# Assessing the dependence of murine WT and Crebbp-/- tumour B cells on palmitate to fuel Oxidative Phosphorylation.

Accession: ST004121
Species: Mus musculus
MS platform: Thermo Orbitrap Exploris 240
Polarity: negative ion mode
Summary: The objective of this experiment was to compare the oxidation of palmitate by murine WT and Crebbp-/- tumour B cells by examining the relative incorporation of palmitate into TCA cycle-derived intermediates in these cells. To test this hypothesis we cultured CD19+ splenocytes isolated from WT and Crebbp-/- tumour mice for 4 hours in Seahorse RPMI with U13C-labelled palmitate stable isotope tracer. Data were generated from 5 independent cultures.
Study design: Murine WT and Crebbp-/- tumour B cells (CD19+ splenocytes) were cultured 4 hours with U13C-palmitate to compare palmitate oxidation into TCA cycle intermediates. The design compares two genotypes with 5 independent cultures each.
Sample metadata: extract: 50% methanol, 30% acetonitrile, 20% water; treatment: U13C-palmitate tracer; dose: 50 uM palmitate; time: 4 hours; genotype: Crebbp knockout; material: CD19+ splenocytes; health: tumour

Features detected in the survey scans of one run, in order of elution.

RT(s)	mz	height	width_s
410	363.023	3.8e5	12
410	203.054	2.8e5	9
410	351.177	2.1e5	11
410	625.229	6.3e4	9
410	370.115	6.0e4	10
410	441.000	5.3e4	10
411	360.151	7.6e4	7
411	328.155	3.7e4	73
413	178.072	5.1e5	13
414	378.146	9.0e4	30
414	399.124	6.9e4	23
414	127.076	4.0e4	151
415	352.037	6.5e4	9
415	491.991	6.0e4	21
415	166.059	5.4e4	38
415	392.032	5.2e4	33
416	167.054	6.5e4	36
416	241.072	3.8e4	116
416	215.129	3.7e4	85
417	411.089	4.8e4	35
418	381.203	1.2e5	44
418	470.009	1.1e5	30
418	165.058	1.0e5	8
418	235.954	7.6e4	20
418	190.036	5.7e4	43
418	162.960	4.5e4	20
418	313.931	3.8e4	21
418	268.071	3.7e4	34
419	250.037	1.8e5	32
419	173.958	1.7e5	17
419	410.042	8.0e4	27
419	298.914	7.2e4	23
419	169.051	4.2e4	86
419	155.947	3.9e4	19
419	80.012	3.7e4	38
420	377.142	6.8e5	32
420	154.947	3.1e5	18
420	632.256	1.4e5	32
420	174.955	1.1e5	20
420	166.050	6.5e4	22
